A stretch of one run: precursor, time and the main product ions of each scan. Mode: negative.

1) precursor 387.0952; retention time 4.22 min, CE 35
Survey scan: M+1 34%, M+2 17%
120.030 100
165.040 100
199.895 95
106.024 93
321.884 91

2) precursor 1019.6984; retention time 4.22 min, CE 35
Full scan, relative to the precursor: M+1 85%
293.211 100
670.134 69
295.223 64
492.480 61
204.797 61
457.305 60
402.153 60
606.696 58
268.728 55
205.090 54
115.950 38
103.092 36
113.921 35

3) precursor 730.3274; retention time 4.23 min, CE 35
684.436 100
462.289 90
552.337 84
100.934 73
158.975 60
173.138 39
727.434 37
594.384 35
699.134 30
133.097 26
233.196 26

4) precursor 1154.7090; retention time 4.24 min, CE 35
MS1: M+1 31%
1154.712 100
381.266 28
682.810 27
1009.410 27
773.599 26
684.564 26
227.000 25
489.234 25
221.857 25
172.934 25
448.356 24
134.123 19
108.122 16

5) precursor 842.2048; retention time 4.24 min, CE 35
356.982 100
717.977 88
203.054 74
163.907 73
176.919 71
166.973 70
169.150 67
106.130 62
151.155 62
146.957 61
139.096 55
107.020 48
103.134 47
107.935 47
98.852 42

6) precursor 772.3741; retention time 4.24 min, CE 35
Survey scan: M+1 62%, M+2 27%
158.974 100
462.282 70
100.933 64
594.381 64
115.920 41
368.082 38
726.481 38
502.101 37
610.744 35
415.028 35
356.975 34
340.022 34
235.947 31
106.094 27
150.035 26
131.091 26
123.892 22
121.152 20

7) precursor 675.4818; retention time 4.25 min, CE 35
517.549 100
220.239 98
450.203 96
219.883 88
248.900 86
245.978 84
120.110 82
129.057 82

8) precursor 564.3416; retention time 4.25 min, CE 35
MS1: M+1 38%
564.342 100
100.933 6
408.072 6
474.275 6
278.028 5
294.278 5
161.940 5
195.203 5

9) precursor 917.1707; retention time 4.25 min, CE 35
100.933 100
115.920 72
158.974 61
675.040 45
221.079 41
142.850 36
159.974 36
109.867 25
93.009 25

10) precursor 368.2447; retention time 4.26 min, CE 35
324.092 100
296.097 64
224.076 61
199.044 22
268.066 20
251.997 17
266.012 13
183.049 12
106.092 11
222.060 10
67.933 10
236.944 9
88.875 9

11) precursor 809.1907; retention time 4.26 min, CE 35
423.743 100
256.794 100
225.022 96
280.035 95
149.819 95
331.381 94
131.914 70

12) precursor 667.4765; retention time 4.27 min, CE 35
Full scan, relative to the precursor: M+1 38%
451.367 100
463.652 94
641.233 93
332.196 90

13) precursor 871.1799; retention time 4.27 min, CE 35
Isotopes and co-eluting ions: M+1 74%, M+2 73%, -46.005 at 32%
642.121 100
519.996 93
784.990 92
261.108 85
307.013 82
312.946 80
106.048 65
130.826 62
109.918 61
115.019 54
110.028 53
113.149 53
108.077 52
122.128 52

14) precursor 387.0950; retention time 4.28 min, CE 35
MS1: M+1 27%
205.235 100
313.234 98
305.786 94
73.970 91
190.890 77

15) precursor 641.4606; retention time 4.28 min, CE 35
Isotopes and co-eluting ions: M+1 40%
463.272 100
595.370 96
505.319 66
590.203 27
158.975 27
116.057 24
424.331 24
212.854 22
358.131 22
435.660 21
183.792 21
90.939 21
100.933 21
396.413 21
106.047 20
184.800 20
417.268 20
191.004 19
105.087 19
541.004 18

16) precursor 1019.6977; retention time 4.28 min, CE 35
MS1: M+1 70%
899.730 100
526.970 100
301.249 85
216.807 78
235.241 75
142.995 68

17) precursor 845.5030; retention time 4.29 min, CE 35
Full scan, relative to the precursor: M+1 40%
588.071 100
673.039 97
477.243 96
190.838 83
173.098 79
211.784 77
144.067 74
148.851 72
163.931 72
135.041 69
109.056 60
134.938 57
106.109 55
95.036 42

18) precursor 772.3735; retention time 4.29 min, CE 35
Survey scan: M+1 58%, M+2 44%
158.974 100
594.382 84
100.933 84
115.920 78
462.286 66
379.293 38
513.025 36
726.480 36
480.916 33
632.140 32
716.933 30
186.877 27
148.847 27
128.959 21
102.095 18
99.956 18
102.905 17
103.109 17
103.871 17
96.023 16
85.029 14
92.936 13

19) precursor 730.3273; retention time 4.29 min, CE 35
462.288 100
158.976 58
552.339 57
684.434 57
100.933 45
594.385 36
115.920 27
538.930 25
339.901 24
240.860 23
435.168 23
85.091 22
411.751 21
208.955 20
142.923 19

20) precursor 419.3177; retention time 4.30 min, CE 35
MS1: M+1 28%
89.024 100
357.282 43
148.956 27
296.011 19
76.882 19
351.850 19
130.955 18
127.121 17
75.020 16
78.969 15

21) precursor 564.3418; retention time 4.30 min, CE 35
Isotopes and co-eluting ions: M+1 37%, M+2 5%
564.342 100
480.126 2
476.330 2
95.081 2
148.179 2

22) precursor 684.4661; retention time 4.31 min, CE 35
112.985 100
506.321 91
638.415 54
100.933 40
466.290 38
142.059 35
475.071 34
438.048 33
600.604 32
126.083 32
512.333 32
176.142 31

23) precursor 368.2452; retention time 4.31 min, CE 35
324.091 100
224.076 49
296.097 47
199.044 23
268.065 22
241.873 14
183.050 14
147.956 13
120.102 13
119.941 13
281.712 12
84.037 11
61.008 11
236.040 11
250.948 10
155.928 10
138.173 10
159.880 10

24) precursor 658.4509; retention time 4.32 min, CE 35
480.295 100
612.391 56
375.237 19
462.284 12
158.975 5
480.334 5
195.108 3
169.810 3
318.972 3

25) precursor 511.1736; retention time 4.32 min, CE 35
333.072 100
465.168 81
102.956 51
315.060 28
238.930 20
266.210 20

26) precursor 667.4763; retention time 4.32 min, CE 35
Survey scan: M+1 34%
253.215 100
292.789 87
112.985 81
253.969 81
578.163 80
309.940 69
85.066 64

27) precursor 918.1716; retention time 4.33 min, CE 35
525.667 100
700.834 95
369.263 93
436.688 92
411.846 88
171.032 84
167.794 76

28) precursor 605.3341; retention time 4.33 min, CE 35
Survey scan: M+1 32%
100.933 100
158.974 97
115.920 78
263.013 22
99.929 17

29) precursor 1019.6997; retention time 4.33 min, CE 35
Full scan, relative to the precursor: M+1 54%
293.210 100
561.713 63
497.180 57
217.767 54
201.228 52
497.132 51
214.209 50
305.987 49
201.952 48
209.168 47
206.911 46
153.977 44
106.071 37
106.067 33

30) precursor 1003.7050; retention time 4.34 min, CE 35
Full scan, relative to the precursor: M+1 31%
349.099 100
746.817 84
484.994 81
265.004 79
252.786 79
768.610 78
731.501 76
282.775 66
159.986 55
106.141 52
106.053 46

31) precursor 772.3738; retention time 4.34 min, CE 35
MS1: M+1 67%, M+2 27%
158.974 100
100.933 93
115.920 78
364.280 68
430.905 64
738.841 63
424.756 62
260.243 56
106.077 52
101.933 51
119.857 44
115.113 35
100.964 30
86.040 26

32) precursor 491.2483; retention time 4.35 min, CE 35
100.933 100
158.975 80
115.920 60
445.351 18
331.265 16
213.144 9
316.957 8
356.405 8
86.888 7

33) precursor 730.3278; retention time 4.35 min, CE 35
684.436 100
100.934 78
462.288 77
552.339 67
158.976 63
594.385 60
365.387 24
575.749 23
554.317 22
260.861 22
111.964 22
106.143 21
392.403 21
336.392 20
353.925 19

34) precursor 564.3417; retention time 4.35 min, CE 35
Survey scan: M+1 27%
564.342 100
310.691 8
521.380 7
504.891 7
188.926 7
301.027 7
113.858 7
185.873 6
126.954 6

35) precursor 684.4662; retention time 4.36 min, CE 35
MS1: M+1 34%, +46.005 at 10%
506.320 100
112.985 84
225.909 30
171.100 30
473.911 29

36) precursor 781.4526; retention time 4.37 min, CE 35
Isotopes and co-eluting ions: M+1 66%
100.933 100
158.974 78
115.920 49
353.669 45
519.238 44
158.981 40
197.047 40
249.149 38
207.116 34
131.944 34
120.145 31
118.998 30

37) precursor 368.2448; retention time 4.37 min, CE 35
324.092 100
224.076 53
296.097 45
199.045 27
97.921 13
284.793 12
349.975 11
92.870 10

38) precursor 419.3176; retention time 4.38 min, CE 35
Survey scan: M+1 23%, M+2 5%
89.024 100
357.282 61
148.956 41
123.887 39
123.987 31

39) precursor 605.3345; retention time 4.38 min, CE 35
158.975 100
100.933 80
115.920 56
106.047 17
566.850 16
89.009 15
280.855 15
267.048 15
357.009 13

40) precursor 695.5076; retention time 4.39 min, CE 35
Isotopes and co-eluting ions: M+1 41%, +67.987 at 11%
275.750 100
175.997 90
265.249 88
491.807 88
106.047 87
146.102 81
82.099 79
260.976 79
444.160 74

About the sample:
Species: Homo sapiens
MS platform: Obitrap ID-X Tribrid
Material: tibial bone
Method: HILIC, negative ESI, metabolomics
Decomposition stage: Fresh
Clinical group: deceased body donor
Time: 2-10 days (fresh, pre-placement)
Study: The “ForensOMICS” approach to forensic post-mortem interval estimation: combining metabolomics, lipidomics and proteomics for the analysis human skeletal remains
